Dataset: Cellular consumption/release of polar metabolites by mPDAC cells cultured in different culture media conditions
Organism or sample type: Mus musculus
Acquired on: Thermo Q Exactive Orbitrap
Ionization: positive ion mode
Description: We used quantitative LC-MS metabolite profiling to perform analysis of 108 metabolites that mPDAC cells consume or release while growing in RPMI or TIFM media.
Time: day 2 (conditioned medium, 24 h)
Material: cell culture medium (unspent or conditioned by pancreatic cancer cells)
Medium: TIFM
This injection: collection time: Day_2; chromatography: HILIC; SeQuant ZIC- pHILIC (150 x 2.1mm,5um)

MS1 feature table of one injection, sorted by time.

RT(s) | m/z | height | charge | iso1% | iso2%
308 | 506.437 | 1.3e5 | - | - | -
308 | 469.814 | 1.2e5 | - | - | -
308 | 94.053 | 1.1e5 | - | - | -
308 | 158.611 | 1.0e5 | - | - | -
308 | 89.217 | 1.0e5 | - | - | -
308 | 150.225 | 1.0e5 | - | - | -
308 | 287.219 | 9.8e4 | - | - | -
308 | 79.115 | 9.0e4 | - | - | -
308 | 170.118 | 8.8e4 | - | - | -
308 | 85.261 | 8.8e4 | - | - | -
308 | 74.540 | 8.1e4 | - | - | -
308 | 81.207 | 8.0e4 | - | - | -
308 | 79.804 | 7.5e4 | - | - | -
308 | 78.775 | 6.0e4 | - | - | -
309 | 104.107 | 2.2e5 | - | - | -
309 | 159.566 | 1.8e5 | - | - | -
309 | 143.082 | 1.7e5 | - | - | -
309 | 250.889 | 1.4e5 | - | - | -
309 | 188.451 | 1.3e5 | - | - | -
309 | 154.045 | 1.3e5 | - | - | -
309 | 301.949 | 1.3e5 | - | - | -
309 | 97.533 | 1.3e5 | - | - | -
309 | 184.731 | 1.2e5 | - | - | -
309 | 320.608 | 1.2e5 | - | - | -
309 | 312.402 | 1.2e5 | - | - | -
309 | 108.151 | 1.2e5 | - | - | -
309 | 125.920 | 1.1e5 | - | - | -
309 | 133.074 | 1.1e5 | - | - | -
309 | 85.201 | 1.1e5 | - | - | -
309 | 109.809 | 1.1e5 | - | - | -
309 | 149.337 | 1.0e5 | - | - | -
309 | 341.255 | 9.9e4 | - | - | -
309 | 360.172 | 8.5e4 | - | - | -
309 | 201.665 | 8.4e4 | - | - | -
309 | 395.815 | 8.4e4 | - | - | -
309 | 72.699 | 8.2e4 | - | - | -
309 | 80.151 | 7.8e4 | - | - | -
309 | 88.810 | 7.8e4 | - | - | -
310 | 451.402 | 9.0e5 | - | - | -
310 | 118.082 | 8.5e5 | - | - | -
